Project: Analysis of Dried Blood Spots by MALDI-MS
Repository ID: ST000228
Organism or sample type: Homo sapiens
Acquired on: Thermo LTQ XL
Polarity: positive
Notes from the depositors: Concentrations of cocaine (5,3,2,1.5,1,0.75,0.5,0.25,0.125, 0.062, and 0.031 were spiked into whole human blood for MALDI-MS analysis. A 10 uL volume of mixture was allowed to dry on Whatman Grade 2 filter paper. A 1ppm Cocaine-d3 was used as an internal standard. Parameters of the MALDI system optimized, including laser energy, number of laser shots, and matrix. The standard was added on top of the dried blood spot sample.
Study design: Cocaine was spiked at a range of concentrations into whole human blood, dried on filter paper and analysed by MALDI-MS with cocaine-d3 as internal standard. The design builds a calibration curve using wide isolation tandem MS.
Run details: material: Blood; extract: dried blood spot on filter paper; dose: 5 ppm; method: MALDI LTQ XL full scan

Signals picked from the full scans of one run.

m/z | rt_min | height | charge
357.5 | 0.03 | 9.5e5 | -
137.4 | 0.03 | 9.3e5 | -
258.1 | 0.03 | 9.3e5 | -
170.3 | 0.03 | 9.1e5 | -
308.2 | 0.03 | 8.8e5 | -
409.4 | 0.03 | 8.8e5 | -
389.5 | 0.03 | 8.5e5 | -
379.5 | 0.03 | 8.5e5 | -
243.2 | 0.03 | 8.3e5 | -
227.3 | 0.03 | 8.2e5 | -
367.5 | 0.03 | 8.1e5 | -
373.5 | 0.03 | 8.0e5 | -
374.5 | 0.03 | 8.0e5 | -
206.3 | 0.03 | 7.9e5 | -
411.4 | 0.03 | 7.9e5 | -
399.4 | 0.03 | 7.7e5 | -
260.3 | 0.03 | 7.7e5 | -
204.3 | 0.03 | 7.7e5 | -
381.4 | 0.03 | 7.6e5 | -
401.4 | 0.03 | 7.6e5 | -
372.5 | 0.03 | 7.5e5 | -
383.5 | 0.03 | 7.4e5 | -
403.4 | 0.03 | 7.3e5 | -
376.5 | 0.03 | 7.2e5 | -
386.4 | 0.03 | 7.2e5 | -
207.3 | 0.03 | 7.2e5 | -
369.5 | 0.03 | 7.0e5 | -
229.3 | 0.03 | 6.9e5 | -
371.5 | 0.03 | 6.9e5 | -
421.3 | 0.03 | 6.7e5 | -
388.4 | 0.03 | 6.5e5 | -
164.1 | 0.03 | 6.4e5 | -
391.4 | 0.03 | 6.4e5 | -
398.4 | 0.03 | 6.3e5 | -
167.0 | 0.03 | 6.2e5 | -
390.4 | 0.03 | 6.1e5 | -
413.4 | 0.03 | 6.0e5 | -
208.3 | 0.03 | 5.9e5 | -
422.3 | 0.03 | 5.9e5 | -
147.6 | 0.03 | 5.8e5 | -
400.4 | 0.03 | 5.8e5 | -
407.4 | 0.03 | 5.7e5 | -
427.3 | 0.03 | 5.7e5 | -
423.3 | 0.03 | 5.7e5 | -
438.4 | 0.03 | 5.7e5 | -
410.4 | 0.03 | 5.6e5 | -
405.4 | 0.03 | 5.5e5 | -
162.3 | 0.03 | 5.5e5 | -
163.1 | 0.03 | 5.4e5 | -
213.0 | 0.03 | 5.4e5 | -
433.3 | 0.03 | 5.4e5 | -
393.4 | 0.03 | 5.3e5 | -
396.4 | 0.03 | 5.3e5 | -
397.4 | 0.03 | 5.2e5 | -
435.3 | 0.03 | 5.2e5 | -
380.5 | 0.03 | 5.1e5 | -
415.4 | 0.03 | 5.0e5 | -
412.4 | 0.03 | 4.9e5 | -
402.4 | 0.03 | 4.9e5 | -
404.4 | 0.03 | 4.8e5 | -
370.5 | 0.03 | 4.7e5 | -
414.3 | 0.03 | 4.7e5 | -
424.3 | 0.03 | 4.7e5 | -
392.4 | 0.03 | 4.5e5 | -
209.1 | 0.03 | 4.5e5 | -
417.4 | 0.03 | 4.5e5 | -
439.3 | 0.03 | 4.4e5 | -
436.4 | 0.03 | 4.4e5 | -
160.1 | 0.03 | 4.3e5 | -
394.4 | 0.03 | 4.3e5 | -
205.4 | 0.03 | 4.3e5 | -
395.4 | 0.03 | 4.3e5 | -
159.1 | 0.03 | 4.2e5 | -
431.3 | 0.03 | 4.1e5 | -
261.2 | 0.03 | 4.1e5 | -
420.3 | 0.03 | 4.1e5 | -
382.4 | 0.03 | 4.0e5 | -
419.4 | 0.03 | 3.9e5 | -
447.3 | 0.03 | 3.9e5 | -
426.3 | 0.03 | 3.9e5 | -
152.3 | 0.03 | 3.9e5 | -
429.3 | 0.03 | 3.8e5 | -
457.3 | 0.03 | 3.8e5 | -
153.2 | 0.03 | 3.6e5 | -
416.3 | 0.03 | 3.5e5 | -
406.4 | 0.03 | 3.5e5 | -
408.4 | 0.03 | 3.4e5 | -
155.1 | 0.03 | 3.4e5 | -
434.3 | 0.03 | 3.3e5 | -
428.4 | 0.03 | 3.3e5 | -
497.2 | 0.03 | 3.3e5 | -
450.3 | 0.03 | 3.2e5 | -
441.3 | 0.03 | 3.2e5 | -
135.3 | 0.03 | 3.2e5 | -
440.3 | 0.03 | 3.2e5 | -
418.3 | 0.03 | 3.2e5 | -
453.3 | 0.03 | 3.1e5 | -
455.3 | 0.03 | 3.1e5 | -
473.3 | 0.03 | 3.1e5 | -
134.2 | 0.03 | 3.1e5 | -
445.3 | 0.03 | 3.0e5 | -
485.3 | 0.03 | 2.9e5 | -
468.2 | 0.03 | 2.9e5 | -
498.2 | 0.03 | 2.8e5 | -
443.3 | 0.03 | 2.8e5 | -
471.3 | 0.03 | 2.8e5 | -
465.3 | 0.03 | 2.8e5 | -
432.3 | 0.03 | 2.7e5 | -
481.3 | 0.03 | 2.7e5 | -
133.2 | 0.03 | 2.7e5 | -
144.4 | 0.03 | 2.6e5 | -
154.2 | 0.03 | 2.6e5 | -
499.2 | 0.03 | 2.6e5 | -
442.3 | 0.03 | 2.5e5 | -
479.3 | 0.03 | 2.4e5 | -
129.5 | 0.03 | 2.4e5 | -
469.2 | 0.03 | 2.4e5 | -
149.4 | 0.03 | 2.4e5 | -
458.3 | 0.03 | 2.3e5 | -
464.3 | 0.03 | 2.2e5 | -
477.3 | 0.03 | 2.2e5 | -
157.2 | 0.03 | 2.1e5 | -
136.2 | 0.03 | 2.1e5 | -
495.2 | 0.03 | 2.1e5 | -
127.2 | 0.03 | 2.0e5 | -
456.3 | 0.03 | 1.9e5 | -
454.3 | 0.03 | 1.9e5 | -
150.2 | 0.03 | 1.9e5 | -
491.3 | 0.03 | 1.7e5 | -
478.3 | 0.03 | 1.7e5 | -
493.2 | 0.03 | 1.7e5 | -
480.3 | 0.03 | 1.7e5 | -
130.4 | 0.03 | 1.6e5 | -
490.3 | 0.03 | 1.5e5 | -
169.4 | 0.03 | 1.2e5 | -
131.3 | 0.03 | 1.2e5 | -
118.4 | 0.03 | 1.2e5 | -
115.4 | 0.03 | 1.1e5 | -
116.3 | 0.03 | 9.7e4 | -
113.2 | 0.03 | 8.4e4 | -
106.1 | 0.03 | 6.5e4 | -
122.3 | 0.03 | 6.2e4 | -
145.2 | 0.03 | 5.8e4 | -
273.2 | 0.04 | 7.5e4 | -
466.8 | 0.05 | 3.3e5 | -
335.2 | 0.08 | 9.7e4 | -
313.2 | 0.10 | 3.1e6 | 1
137.3 | 0.10 | 1.4e5 | -
187.3 | 0.10 | 9.9e4 | -
314.0 | 0.17 | 3.3e6 | 1
223.9 | 0.17 | 5.3e5 | -
274.3 | 0.17 | 3.0e5 | -
273.9 | 0.17 | 3.0e5 | -
274.9 | 0.17 | 2.9e5 | -
338.0 | 0.17 | 2.4e5 | -
226.3 | 0.17 | 2.2e5 | -
353.6 | 0.17 | 1.8e5 | -
327.9 | 0.17 | 1.8e5 | -
326.0 | 0.17 | 1.8e5 | -
385.3 | 0.17 | 1.8e5 | -
227.0 | 0.17 | 1.8e5 | -
387.3 | 0.17 | 1.7e5 | 1
188.2 | 0.17 | 1.7e5 | -
276.1 | 0.17 | 1.7e5 | -
339.9 | 0.17 | 1.7e5 | -
187.8 | 0.17 | 1.6e5 | -
188.0 | 0.17 | 1.6e5 | -
187.0 | 0.17 | 1.6e5 | -
264.0 | 0.17 | 1.6e5 | -
289.9 | 0.17 | 1.6e5 | -
277.1 | 0.17 | 1.5e5 | -
377.5 | 0.17 | 1.5e5 | -
303.9 | 0.17 | 1.5e5 | -
265.9 | 0.17 | 1.5e5 | -
304.2 | 0.17 | 1.5e5 | -
246.1 | 0.17 | 1.5e5 | -
215.9 | 0.17 | 1.5e5 | -
290.2 | 0.17 | 1.5e5 | -
326.9 | 0.17 | 1.5e5 | -
278.0 | 0.17 | 1.4e5 | -
265.0 | 0.17 | 1.4e5 | -
302.0 | 0.17 | 1.4e5 | -
279.1 | 0.17 | 1.4e5 | -
389.3 | 0.17 | 1.4e5 | -
216.9 | 0.17 | 1.4e5 | -
401.4 | 0.17 | 1.4e5 | -
325.0 | 0.17 | 1.4e5 | -
240.1 | 0.17 | 1.4e5 | -
280.1 | 0.17 | 1.4e5 | -
265.2 | 0.17 | 1.4e5 | -
290.9 | 0.17 | 1.4e5 | -
329.9 | 0.17 | 1.4e5 | -
189.1 | 0.17 | 1.4e5 | -
240.3 | 0.17 | 1.4e5 | -
302.9 | 0.17 | 1.3e5 | -
254.0 | 0.17 | 1.3e5 | -
302.3 | 0.17 | 1.3e5 | -
311.9 | 0.17 | 1.3e5 | -
282.1 | 0.17 | 1.3e5 | -
374.4 | 0.17 | 1.3e5 | -
